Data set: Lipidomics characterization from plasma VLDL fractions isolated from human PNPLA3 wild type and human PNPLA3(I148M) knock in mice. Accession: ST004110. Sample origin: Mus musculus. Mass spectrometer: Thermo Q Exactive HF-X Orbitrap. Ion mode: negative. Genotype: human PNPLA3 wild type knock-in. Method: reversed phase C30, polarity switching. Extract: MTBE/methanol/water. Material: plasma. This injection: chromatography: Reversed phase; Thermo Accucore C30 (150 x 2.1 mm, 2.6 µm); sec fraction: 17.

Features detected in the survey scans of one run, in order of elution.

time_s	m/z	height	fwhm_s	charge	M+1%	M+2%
272	229.038	6.7e4	4	-	-	-
272	534.866	6.0e4	7	-	-	-
273	236.930	1.2e5	4	-	-	-
273	362.876	7.0e4	14	-	-	-
273	554.938	5.5e4	6	-	-	-
274	239.903	7.0e4	8	-	-	-
276	326.270	1.4e5	10	-	-	-
277	249.008	1.9e5	12	-	-	-
277	245.989	6.6e4	17	-	-	-
277	584.842	6.2e4	5	-	-	-
278	224.970	1.2e5	43	-	-	-
278	208.073	7.3e4	150	-	-	-
278	542.853	7.2e4	47	-	-	-
279	282.943	6.7e4	7	-	-	-
280	256.956	9.4e4	69	-	-	-
280	588.836	6.2e4	22	-	-	-
280	204.957	6.1e4	23	-	-	-
280	242.177	5.8e4	8	-	-	-
280	621.868	5.6e4	14	-	-	-
280	472.911	6.3e4	28	-	-	-
282	371.876	5.5e4	7	-	-	-
283	245.989	7.3e4	12	-	-	-
284	490.859	6.3e4	25	-	-	-
285	590.898	8.8e4	20	-	-	-
286	584.842	6.4e4	6	-	-	-
287	248.945	1.9e5	5	-	-	-
287	301.524	5.8e4	6	-	-	-
288	249.006	2.3e5	6	-	-	-
288	548.883	5.3e4	9	-	-	-
288	262.990	8.9e4	31	-	-	-
288	249.120	7.9e4	32	-	-	-
291	249.002	2.2e5	7	-	-	-
291	844.949	8.7e4	78	-	-	-
291	494.853	6.9e4	21	-	-	-
291	621.868	6.8e4	11	-	-	-
292	226.966	8.2e4	40	-	-	-
292	229.038	7.3e4	20	-	-	-
293	236.930	1.2e5	20	-	-	-
293	346.860	6.2e4	15	-	-	-
293	554.939	5.8e4	13	-	-	-
295	540.924	8.4e4	116	-	-	-
295	244.056	7.0e4	104	-	-	-
295	357.091	6.9e4	20	-	-	-
295	572.822	6.1e4	4	-	-	-
295	362.876	5.4e4	6	-	-	-
296	371.119	5.4e4	20	-	-	-
296	636.877	5.8e4	4	-	-	-
297	568.363	1.8e5	10	1	42	-
297	272.051	6.7e4	17	-	-	-
297	508.870	5.8e4	12	-	-	-
298	248.945	2.3e5	6	-	-	-
299	534.932	8.6e4	73	-	-	-
300	584.841	8.0e4	33	-	-	-
300	221.801	5.5e4	11	-	-	-
301	251.092	6.1e4	12	-	-	-
302	212.965	8.2e4	58	-	-	-
302	460.892	7.9e4	22	-	-	-
302	250.981	7.8e4	58	-	-	-
302	587.907	6.3e4	7	-	-	-
303	522.910	8.5e4	114	-	-	-
303	304.914	6.8e4	9	-	-	-
303	301.526	5.9e4	5	-	-	-
304	249.003	2.4e5	6	-	-	-
304	504.878	6.0e4	12	-	-	-
304	227.907	5.5e4	5	-	-	-
304	248.941	2.0e5	6	-	-	-
304	505.903	5.6e4	12	-	-	-
305	378.933	6.3e4	31	-	-	-
306	249.116	8.0e4	21	-	-	-
306	245.989	7.3e4	14	-	-	-
307	248.945	2.0e5	6	-	-	-
307	472.911	6.1e4	33	-	-	-
308	658.820	9.0e4	66	-	-	-
309	249.006	2.3e5	6	-	-	-
309	235.919	5.7e4	12	-	-	-
309	607.853	5.4e4	11	-	-	-
310	544.848	5.6e4	12	-	-	-
311	248.937	1.3e5	6	-	-	-
311	514.894	5.6e4	17	-	-	-
311	636.878	5.5e4	16	-	-	-
312	346.884	5.7e4	6	-	-	-
313	248.949	2.1e5	66	-	-	-
313	505.904	6.7e4	15	-	-	-
313	282.943	6.2e4	7	-	-	-
313	668.842	5.6e4	26	-	-	-
314	248.941	2.4e5	5	-	-	-
314	272.051	6.5e4	15	-	-	-
315	249.214	6.4e4	4	-	-	-
316	490.859	7.0e4	66	-	-	-
318	331.973	7.9e4	47	-	-	-
318	346.860	5.8e4	5	-	-	-
319	638.813	8.1e4	91	-	-	-
319	223.798	5.4e4	4	-	-	-
320	486.952	7.7e4	17	-	-	-
320	222.878	6.6e4	6	-	-	-
320	262.990	6.4e4	60	-	-	-
320	452.923	5.8e4	7	-	-	-
320	236.930	1.0e5	15	-	-	-
320	249.121	8.1e4	12	-	-	-
321	621.868	7.8e4	56	-	-	-
321	316.096	7.5e4	7	-	-	-
321	598.923	5.8e4	5	-	-	-
321	571.893	5.7e4	7	-	-	-
322	229.008	6.9e4	48	-	-	-
322	576.882	6.5e4	12	-	-	-
322	230.956	6.1e4	12	-	-	-
323	690.784	5.8e4	18	-	-	-
324	460.892	6.6e4	9	-	-	-
325	224.973	1.0e5	5	-	-	-
326	256.956	8.3e4	61	-	-	-
327	236.930	8.4e4	13	-	-	-
328	494.853	6.1e4	35	-	-	-
329	249.007	2.1e5	4	-	-	-
329	346.997	6.9e4	80	-	-	-
329	247.795	5.6e4	5	-	-	-
329	424.889	7.9e4	62	-	-	-
329	245.989	6.6e4	27	-	-	-
332	249.002	2.1e5	5	-	-	-
333	212.882	6.5e4	30	-	-	-
334	480.961	8.1e4	25	-	-	-
335	249.214	9.0e4	17	-	-	-
336	339.905	1.5e5	233	-	-	-
336	371.119	7.3e4	25	-	-	-
337	247.795	7.9e4	8	-	-	-
337	316.096	5.5e4	18	-	-	-
338	357.091	6.8e4	5	-	-	-
338	508.869	6.3e4	10	-	-	-
338	554.939	6.2e4	28	-	-	-
338	204.957	5.6e4	8	-	-	-
339	573.892	7.9e4	10	-	-	-
339	576.883	8.4e4	29	-	-	-
340	224.969	1.2e5	20	-	-	-
341	331.973	8.5e4	18	-	-	-
342	282.943	5.7e4	14	-	-	-
344	249.002	1.9e5	4	-	-	-
344	248.730	1.5e5	16	-	-	-
344	600.919	6.2e4	8	-	-	-
345	249.214	9.3e4	45	-	-	-
345	470.913	5.7e4	21	-	-	-
346	249.012	1.2e5	9	-	-	-
346	249.119	7.9e4	17	-	-	-
347	632.884	5.9e4	11	-	-	-
347	371.877	5.6e4	11	-	-	-
347	590.834	5.5e4	9	-	-	-
347	844.949	8.0e4	12	-	-	-
347	486.952	7.5e4	33	-	-	-
347	573.891	6.7e4	15	-	-	-
347	347.876	5.4e4	11	-	-	-
348	226.966	8.3e4	47	-	-	-
348	668.842	6.9e4	24	-	-	-
350	644.804	5.7e4	6	-	-	-
351	378.933	6.5e4	28	-	-	-
353	230.956	6.3e4	32	-	-	-
353	494.853	5.8e4	14	-	-	-
353	312.920	5.7e4	5	-	-	-
355	224.971	1.3e5	41	-	-	-
355	201.099	5.4e4	10	-	-	-
355	249.119	8.8e4	23	-	-	-
355	688.787	6.4e4	17	-	-	-
355	304.915	6.1e4	12	-	-	-
357	522.910	8.8e4	36	-	-	-
357	584.841	8.0e4	41	-	-	-
357	666.845	6.9e4	20	-	-	-
358	508.893	7.1e4	19	-	-	-
358	587.907	6.6e4	23	-	-	-
358	248.929	5.6e4	11	-	-	-
358	632.884	5.6e4	15	-	-	-
359	316.096	6.4e4	11	-	-	-
360	236.930	1.1e5	10	-	-	-
360	494.853	6.2e4	7	-	-	-
360	346.885	6.0e4	10	-	-	-
361	248.945	2.2e5	11	-	-	-
361	636.878	5.7e4	25	-	-	-
362	371.119	7.3e4	21	-	-	-
362	638.813	5.8e4	12	-	-	-
365	242.177	7.1e4	8	-	-	-
366	248.939	2.1e5	7	-	-	-
367	331.973	7.7e4	21	-	-	-
367	480.961	6.3e4	20	-	-	-
367	644.805	5.6e4	8	-	-	-
368	222.000	6.9e4	7	-	-	-
370	250.981	2.0e5	6	-	-	-
370	225.908	1.1e5	25	-	-	-
370	607.852	7.8e4	16	-	-	-
371	506.872	7.1e4	41	-	-	-
372	470.913	7.0e4	10	-	-	-
372	494.853	6.3e4	9	-	-	-
372	554.939	6.1e4	8	-	-	-
374	505.904	5.6e4	15	-	-	-
377	346.997	5.3e4	4	-	-	-
379	210.884	1.9e5	4	-	-	-
379	212.882	1.3e5	9	-	-	-
379	424.889	1.1e5	6	-	-	-
379	346.885	7.3e4	9	-	-	-
379	514.894	7.2e4	43	-	-	-
381	522.910	6.2e4	4	-	-	-
382	284.943	7.6e4	36	-	-	-
386	256.956	7.9e4	29	-	-	-
387	357.091	7.8e4	12	-	-	-
389	212.882	1.1e5	9	-	-	-
389	247.795	9.3e4	53	-	-	-
389	494.853	8.4e4	11	-	-	-
389	470.913	8.1e4	14	-	-	-
389	574.818	7.8e4	12	-	-	-
389	424.889	7.5e4	5	-	-	-
389	619.871	6.7e4	10	-	-	-
390	612.839	6.7e4	9	-	-	-
391	534.932	1.5e5	20	-	-	-
391	486.952	1.0e5	17	-	-	-
391	548.949	9.0e4	27	-	-	-
391	522.910	8.0e4	19	-	-	-
391	600.854	6.2e4	13	-	-	-
391	530.935	6.2e4	27	-	-	-
391	514.895	5.6e4	8	-	-	-
392	482.958	1.9e5	53	-	-	-
392	540.924	1.3e5	28	-	-	-
392	600.920	9.4e4	38	-	-	-
392	460.892	7.3e4	5	-	-	-
392	346.998	6.8e4	13	-	-	-
393	536.930	2.1e5	63	-	-	-
393	610.843	1.5e5	80	-	-	-
393	640.810	1.4e5	32	-	-	-
393	355.159	1.2e5	11	-	-	-
393	514.922	1.2e5	21	-	-	-
393	644.805	9.8e4	19	-	-	-
393	572.822	9.2e4	42	-	-	-
393	598.923	8.8e4	8	-	-	-
393	626.856	8.6e4	25	-	-	-
394	506.897	2.3e5	119	-	-	-
394	538.861	2.2e5	81	-	-	-
394	550.945	2.1e5	19	-	-	-
394	540.858	1.8e5	27	-	-	-
394	616.871	1.6e5	19	-	-	-
394	632.884	1.3e5	25	-	-	-
394	636.878	1.0e5	100	-	-	-
394	602.916	9.6e4	13	-	-	-
394	506.873	9.3e4	74	-	-	-
394	472.912	7.9e4	82	-	-	-
394	650.831	7.7e4	5	-	-	-
394	534.867	7.6e4	13	-	-	-
394	242.177	6.8e4	19	-	-	-
394	538.838	5.8e4	9	-	-	-
394	552.943	1.8e5	27	-	-	-
394	262.990	7.8e4	60	-	-	-
394	376.068	7.7e4	18	-	-	-
394	540.834	7.6e4	11	-	-	-
395	582.910	1.4e5	15	-	-	-
395	666.847	9.8e4	32	-	-	-
395	589.904	9.6e4	17	-	-	-
395	248.830	9.5e4	62	-	-	-
395	490.859	8.1e4	36	-	-	-
395	504.877	6.3e4	23	-	-	-
396	554.874	2.1e5	82	-	-	-
396	250.160	9.8e4	95	-	-	-
396	480.961	9.2e4	17	-	-	-
396	208.073	8.1e4	44	-	-	-
396	532.932	6.2e4	23	-	-	-
396	201.099	5.9e4	11	-	-	-
397	550.881	2.1e5	83	-	-	-
397	686.790	7.5e4	4	-	-	-
397	503.908	6.3e4	12	-	-	-
398	794.952	1.3e5	7	-	-	-
398	343.124	6.3e4	4	-	-	-
399	249.015	8.0e4	14	-	-	-
400	624.859	2.1e5	23	-	-	-
400	354.302	1.2e5	6	-	-	-
400	585.910	8.4e4	19	-	-	-
400	598.923	7.9e4	10	-	-	-
401	571.894	1.0e5	18	-	-	-
401	838.949	8.5e4	14	-	-	-
401	508.869	6.7e4	10	-	-	-
401	566.893	6.2e4	11	-	-	-
402	554.940	9.7e4	23	-	-	-
402	484.955	1.8e5	67	-	-	-
402	458.895	1.1e5	37	-	-	-
402	660.818	8.7e4	11	-	-	-
402	587.907	7.9e4	20	-	-	-
402	494.853	7.7e4	15	-	-	-
402	553.881	5.3e4	11	-	-	-
403	652.829	2.1e5	72	-	-	-
403	311.169	1.1e5	31	-	-	-
403	844.948	9.4e4	36	-	-	-
403	514.895	6.6e4	11	-	-	-
403	304.915	6.1e4	5	-	-	-
404	346.997	7.2e4	12	-	-	-
405	692.782	5.9e4	5	-	-	-
406	249.010	1.9e5	12	-	-	-
406	472.936	1.3e5	39	-	-	-
407	224.966	1.5e5	30	-	-	-
407	466.945	1.2e5	72	-	-	-
407	236.930	7.0e4	46	-	-	-
408	251.092	9.3e4	36	-	-	-
409	470.939	2.2e5	94	-	-	-
409	372.114	7.1e4	21	-	-	-
409	534.867	6.4e4	14	-	-	-
409	575.889	6.8e4	11	-	-	-
409	369.879	5.8e4	12	-	-	-
410	744.600	5.6e4	4	-	-	-
411	229.038	1.0e5	11	-	-	-
411	590.832	7.7e4	43	-	-	-
411	470.914	7.3e4	25	-	-	-
411	403.094	7.1e4	18	-	-	-
411	609.850	5.5e4	15	-	-	-
412	568.893	2.0e5	74	-	-	-
412	584.841	9.7e4	41	-	-	-
413	325.185	9.8e4	52	-	-	-
413	589.905	6.9e4	7	-	-	-
414	253.145	6.6e4	36	-	-	-
414	290.120	5.8e4	5	-	-	-
415	500.907	1.4e5	85	-	-	-
415	588.836	1.1e5	37	-	-	-
415	692.782	7.2e4	8	-	-	-
415	245.989	6.6e4	16	-	-	-
417	564.896	1.1e5	40	-	-	-
417	602.916	8.5e4	15	-	-	-
417	284.943	7.3e4	8	-	-	-
417	201.099	7.2e4	47	-	-	-
417	519.919	5.7e4	5	-	-	-
419	521.916	6.2e4	8	-	-	-
420	668.843	1.2e5	33	-	-	-
420	548.948	1.0e5	51	-	-	-
420	571.894	8.8e4	37	-	-	-
420	299.098	7.3e4	20	-	-	-
420	504.878	7.1e4	24	-	-	-
420	474.933	5.6e4	9	-	-	-
421	249.015	1.1e5	14	-	-	-
421	556.872	1.1e5	47	-	-	-
421	514.894	7.3e4	9	-	-	-
421	838.949	6.9e4	12	-	-	-
422	536.865	1.8e5	89	-	-	-
424	688.788	1.0e5	82	-	-	-
424	367.136	7.1e4	14	-	-	-
424	224.969	1.2e5	15	-	-	-
424	245.989	8.3e4	17	-	-	-
424	357.117	7.0e4	19	-	-	-
424	230.042	6.7e4	23	-	-	-
424	532.932	6.4e4	8	-	-	-
425	586.838	1.7e5	6	-	-	-
425	508.893	1.3e5	20	-	-	-
425	623.866	8.7e4	41	-	-	-
426	658.820	1.5e5	47	-	-	-
426	284.943	7.2e4	23	-	-	-
427	249.214	8.4e4	16	-	-	-
428	763.605	6.6e4	22	-	-	-
429	248.828	1.1e5	40	-	-	-
429	494.853	8.1e4	36	-	-	-
429	384.949	7.8e4	34	-	-	-
430	602.854	1.8e5	39	-	-	-
430	492.856	1.2e5	74	-	-	-
430	456.898	1.0e5	58	-	-	-
430	522.910	1.0e5	27	-	-	-
430	242.177	9.3e4	21	-	-	-
430	612.841	6.3e4	7	-	-	-
431	346.997	7.2e4	27	-	-	-
432	794.952	9.4e4	62	-	-	-
432	737.582	9.0e4	12	-	-	-
432	460.892	8.7e4	35	-	-	-
432	301.525	5.6e4	10	-	-	-
433	744.600	7.4e4	25	-	-	-
433	672.836	6.8e4	9	-	-	-
433	638.813	1.3e5	70	-	-	-
433	670.839	9.4e4	85	-	-	-
433	452.924	7.7e4	34	-	-	-
434	735.583	1.7e5	37	-	-	-
434	249.964	1.2e5	15	-	-	-
434	587.907	9.0e4	36	-	-	-
434	573.892	8.3e4	24	-	-	-
434	358.087	6.7e4	14	-	-	-
434	660.818	6.2e4	7	-	-	-
435	584.841	8.1e4	43	-	-	-
435	267.068	5.9e4	12	-	-	-
435	582.884	5.6e4	10	-	-	-
435	828.623	5.6e4	7	-	-	-
436	576.883	1.5e5	22	-	-	-
436	600.919	8.9e4	51	-	-	-
436	222.879	7.3e4	13	-	-	-
436	605.855	6.8e4	10	-	-	-
436	237.076	5.9e4	4	-	-	-
436	353.955	5.3e4	8	-	-	-
437	815.606	7.1e4	6	-	-	-
438	762.603	1.2e5	19	-	-	-
438	572.823	8.8e4	23	-	-	-
438	619.871	7.5e4	50	-	-	-
438	467.949	5.9e4	8	-	-	-
438	544.849	5.5e4	14	-	-	-
439	343.124	7.5e4	16	-	-	-
440	446.907	1.2e5	42	-	-	-
440	612.840	5.6e4	8	-	-	-
440	224.964	1.4e5	35	-	-	-
440	250.981	9.8e4	25	-	-	-
440	490.859	9.0e4	31	-	-	-
440	384.949	7.1e4	24	-	-	-
440	534.867	6.1e4	22	-	-	-
440	345.983	5.8e4	7	-	-	-
441	634.882	1.4e5	19	-	-	-
441	590.898	1.3e5	72	-	-	-
441	249.964	9.6e4	20	-	-	-
441	715.613	7.3e4	5	-	-	-
441	330.112	6.8e4	15	-	-	-
442	480.961	8.3e4	38	-	-	-
